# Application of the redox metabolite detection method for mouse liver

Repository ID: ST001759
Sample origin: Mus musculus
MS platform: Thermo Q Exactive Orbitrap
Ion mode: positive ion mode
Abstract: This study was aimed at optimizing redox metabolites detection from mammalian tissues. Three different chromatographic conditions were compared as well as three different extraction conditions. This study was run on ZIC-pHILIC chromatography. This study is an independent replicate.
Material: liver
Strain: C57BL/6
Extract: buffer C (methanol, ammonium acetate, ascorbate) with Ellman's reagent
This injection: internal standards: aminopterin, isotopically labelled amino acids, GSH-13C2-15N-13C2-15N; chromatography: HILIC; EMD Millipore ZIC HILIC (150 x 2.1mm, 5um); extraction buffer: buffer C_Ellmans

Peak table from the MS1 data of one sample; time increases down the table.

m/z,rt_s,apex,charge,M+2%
179.107,475,6.8e4,-,-
157.097,475,5.6e4,-,-
157.170,475,5.0e4,-,-
211.169,475,4.8e4,-,-
520.436,475,4.6e4,-,-
758.220,475,4.0e4,-,-
99.055,475,3.7e4,-,-
308.279,475,3.7e4,-,-
191.111,475,3.6e4,-,-
656.581,475,3.2e4,-,-
332.170,476,2.6e5,1,-
244.129,476,1.8e5,-,-
832.113,476,1.4e5,-,-
376.196,476,1.0e5,-,-
107.070,476,6.2e4,-,-
90.014,476,4.3e4,-,-
448.350,476,3.1e4,-,-
102.091,478,1.2e5,-,-
405.570,478,9.9e4,-,-
203.066,478,8.9e4,-,-
80.948,478,6.1e4,-,-
233.175,478,5.1e4,-,-
85.028,478,5.1e4,-,-
320.170,479,1.7e5,-,-
369.213,479,8.0e4,-,-
248.124,479,7.0e4,-,-
416.555,479,6.4e4,2,-
329.077,479,5.1e4,-,-
210.197,479,4.1e4,-,-
232.154,481,2.4e5,-,-
197.090,481,2.0e5,-,-
246.145,481,9.5e4,-,-
289.139,481,9.3e4,-,-
158.118,481,7.3e4,-,-
140.082,481,6.9e4,-,-
260.150,481,6.6e4,-,-
150.103,481,6.1e4,-,-
161.130,481,5.9e4,-,-
145.170,481,5.1e4,-,-
432.238,481,4.9e4,-,-
232.118,481,4.8e4,-,-
332.005,481,4.7e4,-,-
153.091,481,4.5e4,-,-
476.322,481,4.4e4,-,-
340.987,481,4.3e4,-,-
213.064,481,4.3e4,-,-
113.071,481,4.1e4,-,-
546.463,481,4.0e4,-,-
628.550,481,3.8e4,-,-
185.159,481,3.7e4,-,-
111.117,481,3.4e4,-,-
97.076,481,3.3e4,-,-
250.074,481,3.2e4,-,-
147.121,482,2.5e5,-,-
190.118,482,1.6e5,-,-
74.098,482,1.1e5,-,-
269.111,482,6.8e4,-,-
112.076,482,6.5e4,-,-
134.027,482,5.8e4,-,-
163.098,482,5.8e4,-,-
512.416,482,5.2e4,-,-
518.432,482,4.8e4,-,-
190.035,482,4.7e4,-,-
128.071,482,4.7e4,-,-
431.384,482,4.5e4,-,-
143.107,482,4.4e4,-,-
115.112,482,4.4e4,-,-
177.055,482,4.0e4,-,-
120.066,482,3.5e4,-,-
556.442,482,3.3e4,-,-
73.076,482,3.1e4,-,-
362.969,484,2.1e5,-,-
323.012,484,1.3e5,-,-
300.994,484,1.1e5,-,-
166.053,484,7.9e4,-,-
596.216,484,7.1e4,-,-
429.093,484,6.7e4,-,-
761.586,484,3.8e4,-,-
274.187,485,2.0e5,-,-
203.103,485,1.0e5,-,-
359.204,485,8.9e4,-,-
105.074,485,6.5e4,-,-
261.144,485,4.7e4,-,-
220.182,485,3.6e4,-,-
302.087,487,2.2e5,-,-
181.008,487,1.5e5,-,-
183.162,487,9.8e4,-,-
127.050,487,9.1e4,-,-
292.115,487,6.1e4,-,-
346.161,487,3.6e4,-,-
342.131,488,1.2e5,-,-
291.021,488,1.0e5,-,-
132.077,488,8.9e4,-,-
203.139,488,8.3e4,-,-
156.102,488,6.6e4,-,-
214.180,488,5.2e4,-,-
220.133,488,3.5e4,-,-
206.067,488,2.8e4,-,-
565.999,490,1.1e5,-,-
173.021,490,8.1e4,-,-
